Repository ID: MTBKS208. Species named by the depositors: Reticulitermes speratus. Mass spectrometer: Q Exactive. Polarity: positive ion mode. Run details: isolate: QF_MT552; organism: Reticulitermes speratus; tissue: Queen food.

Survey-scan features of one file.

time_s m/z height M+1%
1159 359.993 4.4e4 -
1161 287.074 5.1e4 -
1163 336.008 8.1e4 -
1166 676.298 4.6e4 -
1168 254.212 9.5e4 -
1168 652.412 6.1e4 -
1168 224.128 5.5e4 -
1168 272.222 5.3e4 -
1168 514.447 5.1e4 -
1168 300.025 4.4e4 -
1168 468.280 4.2e4 -
1172 436.363 4.7e4 -
1172 244.998 4.3e4 -
1175 438.233 4.6e4 -
1177 304.313 1.1e5 -
1177 378.978 1.0e5 -
1177 350.982 9.9e4 -
1179 287.238 7.1e4 -
1179 350.060 6.6e4 -
1179 535.401 4.7e4 -
1179 474.270 4.7e4 -
1179 416.228 4.3e4 -
1179 239.128 4.3e4 -
1179 248.186 4.2e4 -
1181 250.178 1.1e5 -
1181 286.238 7.9e4 -
1181 287.205 7.6e4 -
1181 267.159 4.5e4 -
1183 269.211 2.6e5 -
1183 227.212 1.6e5 26
1183 387.170 1.6e5 -
1183 793.628 1.1e5 -
1183 431.384 8.8e4 -
1183 227.164 8.4e4 -
1183 268.227 6.0e4 -
1183 490.318 5.6e4 -
1183 448.218 5.2e4 -
1183 477.391 4.9e4 -
1183 350.305 4.6e4 -
1183 223.988 4.2e4 -
1183 402.212 4.1e4 -
1185 229.180 2.1e5 -
1185 304.187 1.2e5 -
1185 241.180 9.4e4 -
1185 357.236 7.2e4 -
1185 432.259 6.5e4 -
1185 245.175 6.3e4 -
1185 491.375 5.3e4 -
1185 566.318 5.2e4 -
1187 272.149 5.0e4 -
1188 306.154 6.5e4 -
1190 464.127 7.0e4 -
1194 446.187 8.1e4 -
1194 395.256 7.5e4 42
1194 509.241 6.9e4 -
1194 459.327 4.6e4 -
1194 308.294 4.3e4 -
1196 425.275 2.3e5 38
1196 487.321 2.3e5 38
1196 378.212 1.5e5 -
1196 456.216 1.4e5 -
1196 459.225 1.4e5 -
1196 766.505 1.0e5 69
1196 339.289 8.7e4 -
1196 478.199 7.3e4 -
1196 358.368 6.9e4 -
1196 537.304 6.6e4 -
1196 265.253 6.2e4 -
1196 797.545 6.0e4 -
1196 377.201 5.4e4 -
1198 427.263 1.5e5 32
1198 540.169 9.6e4 30
1198 524.205 8.2e4 -
1198 458.242 8.1e4 -
1198 495.252 5.9e4 -
1198 506.246 5.7e4 -
1198 498.228 5.2e4 -
1198 461.221 4.4e4 -
1198 304.292 4.3e4 -
1198 281.247 4.2e4 -
1200 304.272 1.3e5 -
1200 413.219 5.7e4 -
1202 457.224 1.3e5 -
1202 616.199 6.4e4 -
1202 473.132 5.2e4 -
1202 458.384 4.4e4 -
1202 762.219 4.4e4 -
1202 499.455 4.2e4 -
1207 555.854 2.2e5 -
1207 527.859 2.0e5 -
1207 378.978 1.9e5 -
1207 359.947 1.0e5 -
1207 373.963 9.4e4 -
1207 516.275 8.2e4 -
1207 392.994 7.9e4 -
1207 331.974 5.7e4 -
1207 350.947 5.6e4 -
1207 354.932 4.2e4 -
1211 304.188 1.2e5 -
1211 498.452 9.7e4 -
1211 312.943 6.0e4 -
1211 332.960 5.2e4 -
1211 447.348 4.6e4 -
1211 243.043 4.5e4 -
1213 334.222 4.2e4 -
1215 304.313 9.3e4 -
1215 338.342 6.8e4 -
1215 476.286 6.1e4 -
1215 435.243 5.7e4 -
1215 304.282 5.7e4 -
1217 384.347 1.1e5 -
1217 329.121 5.0e4 -
1219 304.305 1.5e5 -
1219 287.235 6.5e4 -
1219 287.273 4.3e4 -
1221 265.195 6.6e4 -
1221 444.405 4.6e4 -
1223 356.279 6.6e4 -
1225 456.405 6.2e4 -
1226 223.149 9.3e4 -
1226 287.208 6.1e4 -
1226 262.069 5.1e4 -
1230 348.072 4.4e4 -
1230 239.200 4.2e4 -
1230 386.327 4.1e4 -
1232 272.222 1.8e5 -
1232 254.212 1.2e5 -
1232 230.124 6.6e4 -
1232 548.344 4.5e4 -
1234 527.859 1.1e5 -
1234 301.126 9.5e4 -
1234 317.935 6.6e4 -
1234 377.019 5.8e4 -
1234 508.312 4.4e4 -
1238 473.333 8.8e4 -
1238 304.282 6.0e4 -
1238 490.317 5.7e4 -
1238 476.307 4.4e4 -
1238 588.227 4.3e4 -
1240 504.275 2.7e5 25
1240 475.321 2.7e5 32
1240 458.269 2.2e5 -
1240 413.275 1.9e5 25
1240 367.282 1.8e5 -
1240 444.216 1.7e5 -
1240 494.248 1.4e5 34
1240 742.505 1.3e5 -
1240 304.187 1.0e5 -
1240 415.263 1.0e5 39
1240 470.279 8.6e4 -
1240 525.304 7.5e4 -
1240 497.240 7.2e4 -
1240 287.237 6.4e4 -
1240 512.205 6.3e4 -
1240 773.545 6.0e4 -
1240 327.290 5.2e4 -
1240 466.199 5.1e4 -
1242 345.300 1.7e5 -
1242 362.326 1.6e5 -
1242 488.252 1.3e5 33
1242 284.295 1.1e5 -
1242 304.298 9.3e4 -
1244 351.337 7.3e4 -
1244 317.284 6.8e4 -
1246 401.262 7.5e4 57
1246 305.233 5.4e4 -
1246 688.200 5.1e4 -
1248 455.335 2.1e5 19
1248 433.352 9.5e4 -
1248 341.305 8.0e4 -
1248 550.322 5.3e4 -
1248 488.088 4.7e4 -
1248 244.154 4.5e4 -
1250 242.212 1.1e5 -
1250 387.170 9.7e4 -
1250 228.232 8.0e4 -
1250 522.291 4.9e4 -
1250 286.238 4.5e4 -
1250 514.447 4.4e4 -
1251 368.316 2.9e5 -
1251 269.211 2.5e5 9
1251 243.196 2.4e5 -
1251 245.175 2.3e5 -
1251 340.321 1.4e5 -
1251 227.164 1.3e5 -
1251 250.178 1.2e5 -
1251 229.180 1.1e5 -
1251 350.306 9.4e4 -
1251 431.384 8.9e4 -
1251 227.212 7.8e4 -
1251 379.249 7.7e4 -
1251 241.180 7.5e4 -
1251 528.463 7.0e4 -
1251 260.194 6.4e4 -
1251 477.390 5.8e4 -
1251 266.173 5.3e4 -
1251 324.202 5.2e4 -
1251 246.170 5.1e4 -
1251 313.028 5.1e4 -
1251 362.303 5.0e4 -
1253 350.181 6.0e4 -
1255 304.272 1.2e5 -
1255 343.284 9.4e4 -
1255 227.070 7.0e4 -
1255 328.321 4.6e4 -
1255 482.260 4.6e4 -
1257 480.281 4.8e4 -
1257 688.200 4.2e4 -
1263 304.193 9.8e4 22
1263 573.900 5.3e4 -
1263 276.121 5.0e4 -
1265 304.306 1.2e5 -
1265 251.037 7.8e4 -
1265 304.200 7.3e4 -
1267 220.039 1.3e5 -
1267 304.282 7.3e4 -
1267 287.238 7.3e4 -
1267 414.173 6.9e4 -
1267 351.337 6.3e4 -
1267 444.405 5.6e4 -
1267 404.264 5.1e4 -
1267 349.997 5.1e4 -
1267 454.265 4.9e4 -
1269 262.050 1.3e5 -
1269 318.154 7.3e4 -
1269 304.299 6.7e4 -
1269 317.284 5.3e4 -
1270 412.415 1.0e5 27
1270 457.287 8.2e4 -
1270 251.128 4.3e4 -
1273 280.097 2.1e5 -
1273 304.277 7.4e4 -
1273 243.043 5.2e4 -
1273 374.181 4.4e4 -
1275 289.990 7.6e4 -
1277 395.388 8.7e4 -
1279 281.247 4.1e4 -
1281 419.316 1.8e5 -
1282 456.405 4.4e4 -
1284 486.452 6.9e4 -
1286 317.150 1.5e5 -
1286 636.423 4.4e4 -
1287 430.275 9.1e4 -
1287 469.305 8.7e4 -
1287 400.215 8.5e4 -
1287 402.213 5.9e4 -
1287 488.337 4.8e4 -
1287 244.998 4.6e4 -
1289 395.220 2.2e5 37
1289 411.243 1.4e5 -
1289 555.854 1.4e5 -
1289 457.158 1.3e5 31
1289 589.249 8.5e4 -
1289 443.269 8.1e4 -
1289 518.405 6.3e4 -
1289 419.331 5.8e4 -
1289 429.253 5.3e4 -
1289 462.302 5.1e4 -
1289 478.301 4.8e4 -
1289 267.159 4.2e4 -
1289 658.564 4.2e4 -
1292 243.019 2.0e5 -
1292 393.219 1.5e5 -
1292 506.297 6.3e4 -
1292 434.275 5.8e4 -
1292 283.154 4.1e4 -
1294 360.991 1.8e5 -
1294 304.312 1.4e5 -
1294 287.237 6.7e4 -
1294 533.277 6.1e4 -
1294 571.226 5.8e4 -
1294 508.275 5.2e4 -
1294 355.284 4.4e4 -
1296 335.222 4.7e4 -
1298 546.321 2.7e5 38
1298 464.395 1.5e5 45
1298 304.192 1.3e5 -
1298 534.294 6.7e4 -
1298 462.233 4.7e4 -
1298 537.274 4.6e4 -
1298 349.997 4.5e4 -
1298 447.347 4.5e4 -
1298 533.843 4.3e4 -
1300 517.305 2.7e5 -
1300 517.368 1.5e5 39
1300 501.327 1.2e5 -
1300 532.270 9.3e4 -
1300 535.277 7.9e4 -
1300 522.241 6.5e4 -
1300 527.291 4.5e4 -
1302 317.935 4.5e4 -
1302 385.221 4.3e4 -
1302 542.478 4.2e4 -
1304 294.149 9.8e4 29
1304 345.018 6.3e4 -
1306 334.310 2.7e5 24
1306 329.040 4.7e4 -
1307 343.174 5.3e4 -
1307 388.233 5.0e4 -
1310 259.079 8.4e4 -
1310 402.249 5.4e4 -
1310 516.463 5.1e4 -
1312 425.399 7.5e4 -
1312 241.216 4.7e4 -
1314 372.384 6.3e4 -
1315 527.859 1.7e5 -
1315 246.101 1.3e5 -
1315 442.426 1.3e5 -
1315 362.991 9.2e4 -
1315 388.342 8.0e4 -
1317 490.301 5.4e4 -
1317 703.508 4.9e4 79
1319 762.218 4.4e4 -
1321 330.008 5.9e4 -
1321 304.317 4.5e4 -
1323 304.297 1.2e5 -
1323 681.495 5.7e4 -
1324 480.215 1.2e5 -
1324 511.256 9.5e4 -
1324 304.277 6.1e4 -
1324 526.220 5.1e4 -
1324 374.290 4.4e4 -
1324 249.206 4.3e4 -
1324 496.189 4.2e4 -
1324 404.192 4.2e4 -
1327 443.429 4.3e4 -
1327 341.195 4.2e4 -
1329 327.337 2.5e5 21
1329 378.978 1.7e5 -
1329 500.245 1.6e5 32
1329 500.266 1.5e5 -
1329 429.278 1.3e5 44
1329 619.614 1.1e5 -
1329 677.264 1.0e5 -
1329 359.947 7.6e4 -
1329 365.324 7.0e4 -
1329 362.181 6.9e4 -
1329 293.284 6.8e4 -
1329 457.245 6.6e4 -
1329 392.994 6.2e4 -
1329 681.997 6.0e4 -
1329 487.348 5.1e4 -
1329 508.312 4.6e4 -
1329 237.112 4.5e4 -
1331 458.231 2.8e5 -
1331 785.599 2.2e5 65
1331 560.303 9.6e4 -
1331 768.540 9.5e4 -
1331 482.457 8.5e4 36
1331 499.259 8.1e4 -
1331 818.562 7.5e4 -
1331 484.294 7.4e4 -
1331 451.259 7.0e4 -
1331 532.344 6.9e4 -
1331 570.253 6.2e4 -
1331 304.282 5.9e4 -
1331 364.233 5.2e4 -
1331 506.260 4.9e4 -
1331 624.236 4.9e4 60
1331 524.307 4.5e4 -
1331 513.311 4.4e4 -
1331 468.280 4.3e4 -
1334 508.261 1.4e5 -
1334 503.326 1.4e5 -
1334 694.483 1.3e5 -
1334 539.320 9.6e4 -
1334 659.482 7.9e4 80
1334 465.431 5.1e4 -
1334 620.216 5.0e4 -
1334 245.175 4.3e4 -
1335 833.241 6.7e4 -
1340 637.970 8.8e4 66
1340 379.215 4.2e4 -
1341 437.259 2.3e5 -
1341 473.342 9.3e4 44
1341 396.233 7.6e4 -
1341 380.210 6.3e4 -
1343 298.311 6.2e4 -
1343 285.154 5.2e4 -
1343 350.060 4.4e4 -
1345 251.037 6.9e4 -
1345 336.008 6.1e4 -
1345 345.018 5.2e4 -
1345 476.307 4.4e4 -
1347 430.244 5.3e4 -
1347 223.988 4.4e4 -
1347 348.166 4.4e4 -
1349 637.469 8.5e4 -
1349 436.400 6.4e4 -
1351 301.126 7.6e4 -
1351 259.079 6.8e4 -
1351 289.990 6.0e4 -
1351 265.195 5.0e4 -
1351 249.154 4.6e4 -
1351 329.040 4.4e4 -
1351 359.993 4.1e4 -
1352 230.124 5.6e4 -
1352 414.173 5.4e4 -
1352 304.315 5.1e4 -
1354 413.266 1.8e5 43
